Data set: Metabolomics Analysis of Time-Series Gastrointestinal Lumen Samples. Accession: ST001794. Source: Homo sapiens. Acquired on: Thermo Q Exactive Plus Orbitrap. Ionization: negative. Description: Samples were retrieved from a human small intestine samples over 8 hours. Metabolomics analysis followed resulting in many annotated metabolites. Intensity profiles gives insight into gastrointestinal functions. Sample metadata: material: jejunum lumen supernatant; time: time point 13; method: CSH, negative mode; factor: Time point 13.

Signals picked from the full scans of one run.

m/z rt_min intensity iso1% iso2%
227.201 7.85 1.1e5 - -
256.082 7.85 1.1e5 - -
213.022 7.85 1.4e5 - -
269.248 7.86 1.1e5 - -
212.926 7.87 3.1e5 - -
235.972 7.87 1.1e5 - -
139.005 7.88 3.8e5 - -
211.227 7.88 3.0e5 - -
908.694 7.88 9.4e4 - -
135.034 7.89 2.4e5 - -
872.718 7.89 1.2e5 - -
282.251 7.90 1.3e5 - -
159.101 7.91 1.0e5 - -
374.893 7.91 1.0e5 - -
194.987 7.91 1.3e5 - -
448.995 7.95 1.2e5 - -
276.942 7.96 1.4e5 - -
137.026 7.97 2.1e5 - -
316.983 7.99 1.1e5 - -
213.089 8.00 1.9e5 - -
702.616 8.00 1.7e5 - -
873.636 8.02 1.2e5 - -
916.745 8.04 1.2e5 - -
670.590 8.05 3.1e5 50 46
310.901 8.05 1.6e5 - -
508.935 8.05 1.3e5 - -
139.005 8.06 4.5e5 - -
694.634 8.06 1.3e5 - -
192.957 8.06 1.2e5 - -
697.609 8.06 9.9e4 - -
212.052 8.07 2.6e5 - -
409.243 8.08 1.4e5 - -
214.080 8.09 8.9e5 - -
143.106 8.09 3.3e5 - -
212.926 8.09 2.9e5 - -
137.026 8.10 1.9e5 - -
915.733 8.10 1.4e5 - -
445.353 8.10 1.1e5 - -
854.708 8.11 1.7e5 - -
121.028 8.11 1.3e5 - -
374.893 8.11 1.1e5 - -
213.015 8.11 9.3e4 - -
155.945 8.12 1.6e5 - -
891.687 8.12 1.4e5 - -
213.136 8.12 1.6e5 - -
316.983 8.12 1.0e5 - -
114.935 8.13 1.1e5 - -
262.926 8.13 1.0e5 - -
914.730 8.13 2.8e5 - -
890.684 8.14 2.1e5 - -
440.997 8.14 1.8e5 - -
176.982 8.14 1.5e5 - -
215.081 8.14 1.2e5 - -
116.024 8.14 1.1e5 - -
212.044 8.15 1.6e5 - -
212.099 8.15 1.6e5 - -
213.133 8.16 1.6e5 - -
383.174 8.17 1.2e5 - -
215.081 8.17 9.1e4 - -
445.220 8.17 2.1e5 - -
434.337 8.17 1.9e5 - -
439.282 8.17 1.7e5 - -
447.217 8.17 1.4e5 - -
322.893 8.17 1.2e5 - -
479.482 8.17 1.2e5 - -
620.462 8.17 1.1e5 - -
118.028 8.18 2.4e5 - -
316.103 8.18 2.0e5 - -
316.983 8.18 1.3e5 - -
138.018 8.18 1.2e5 - -
213.020 8.19 1.6e5 - -
394.262 8.19 1.4e5 - -
669.566 8.20 5.8e5 - -
284.267 8.20 1.8e5 - -
256.082 8.20 1.2e5 - -
379.267 8.21 1.3e5 - -
115.919 8.22 1.6e5 - -
215.081 8.22 1.1e5 - -
409.243 8.22 1.1e5 - -
670.570 8.22 2.3e5 - -
288.030 8.22 1.3e5 - -
463.011 8.22 1.3e5 - -
220.019 8.22 1.3e5 - -
508.348 8.22 1.2e5 - -
227.201 8.22 1.2e5 - -
137.026 8.23 2.1e5 - -
135.034 8.23 2.1e5 - -
276.942 8.23 1.8e5 - -
662.540 8.23 1.5e5 - -
196.024 8.24 1.2e5 - -
146.023 8.24 1.2e5 - -
176.948 8.25 1.9e5 - -
141.045 8.25 1.6e5 - -
263.012 8.26 9.9e4 - -
137.026 8.27 1.8e5 - -
140.985 8.27 1.8e5 - -
156.980 8.27 1.1e5 - -
298.129 8.29 2.0e5 - -
218.962 8.29 1.2e5 - -
215.081 8.29 9.3e4 - -
211.226 8.30 2.3e5 - -
483.327 8.30 1.3e5 - -
311.168 8.31 1.9e5 - -
156.942 8.31 1.4e5 - -
212.048 8.32 2.2e5 - -
212.096 8.32 1.9e5 - -
686.604 8.34 1.7e5 - -
370.867 8.34 1.2e5 - -
135.034 8.35 3.0e5 - -
297.997 8.35 9.6e4 - -
212.099 8.36 2.0e5 - -
212.052 8.37 3.1e5 - -
213.136 8.37 1.6e5 - -
684.605 8.37 4.1e5 49 -
708.650 8.37 2.5e5 22 -
239.095 8.37 9.7e4 - -
212.927 8.38 2.9e5 - -
211.226 8.38 2.6e5 - -
135.034 8.39 2.2e5 - -
141.046 8.39 2.0e5 - -
141.022 8.40 1.6e5 - -
577.413 8.40 1.3e5 - -
137.026 8.41 1.7e5 - -
383.174 8.41 1.1e5 - -
213.020 8.43 1.5e5 - -
141.000 8.43 7.4e5 - -
849.636 8.43 3.8e5 47 40
873.680 8.43 3.5e5 64 -
859.665 8.43 1.1e5 - -
379.267 8.43 1.0e5 - -
256.956 8.43 9.4e4 - -
279.232 8.44 1.3e5 - -
404.950 8.44 9.5e4 - -
486.898 8.45 1.3e5 - -
463.010 8.45 1.2e5 - -
215.081 8.45 1.1e5 - -
218.962 8.46 1.0e5 - -
212.048 8.47 1.9e5 - -
196.024 8.47 1.5e5 - -
256.082 8.47 9.8e4 - -
135.034 8.48 2.0e5 - -
287.993 8.48 1.5e5 - -
875.651 8.48 1.3e5 - -
396.929 8.49 1.9e5 - -
155.945 8.49 1.5e5 - -
322.893 8.49 1.1e5 - -
176.982 8.49 1.6e5 - -
777.590 8.49 1.4e5 - -
620.462 8.49 1.1e5 - -
448.995 8.49 1.1e5 - -
213.089 8.50 1.7e5 - -
233.154 8.50 1.1e5 - -
212.052 8.51 2.1e5 - -
336.909 8.51 1.4e5 - -
137.026 8.51 2.6e5 - -
156.942 8.51 1.3e5 - -
139.005 8.52 4.3e5 - -
492.360 8.52 2.1e5 - -
135.034 8.53 2.5e5 - -
445.220 8.53 2.1e5 - -
434.337 8.53 1.5e5 - -
286.110 8.53 1.4e5 - -
374.894 8.53 1.2e5 - -
292.945 8.54 1.1e5 - -
248.996 8.54 1.0e5 - -
332.994 8.54 1.0e5 - -
119.024 8.55 1.1e5 - -
116.927 8.56 1.4e5 - -
469.028 8.56 1.3e5 - -
213.015 8.56 1.1e5 - -
137.026 8.57 2.0e5 - -
686.620 8.57 1.3e5 - -
262.020 8.58 2.4e5 - -
213.089 8.59 1.6e5 - -
213.023 8.60 1.3e5 - -
262.926 8.60 1.1e5 - -
316.983 8.61 1.5e5 - -
394.287 8.61 1.2e5 - -
139.005 8.62 3.6e5 - -
141.009 8.62 1.5e5 - -
156.980 8.62 1.3e5 - -
820.640 8.62 1.2e5 - -
234.920 8.63 2.1e5 - -
115.919 8.63 1.6e5 - -
213.136 8.64 1.6e5 - -
306.026 8.64 1.5e5 - -
211.066 8.64 1.0e5 - -
137.026 8.65 2.0e5 - -
620.462 8.65 1.4e5 - -
215.081 8.65 1.2e5 - -
359.152 8.65 1.2e5 - -
116.971 8.66 2.8e5 - -
213.020 8.66 1.5e5 - -
398.985 8.66 1.3e5 - -
138.018 8.66 1.3e5 - -
591.607 8.66 1.1e5 - -
232.978 8.67 1.5e5 - -
414.886 8.67 1.2e5 - -
292.945 8.67 1.1e5 - -
217.038 8.68 1.3e5 - -
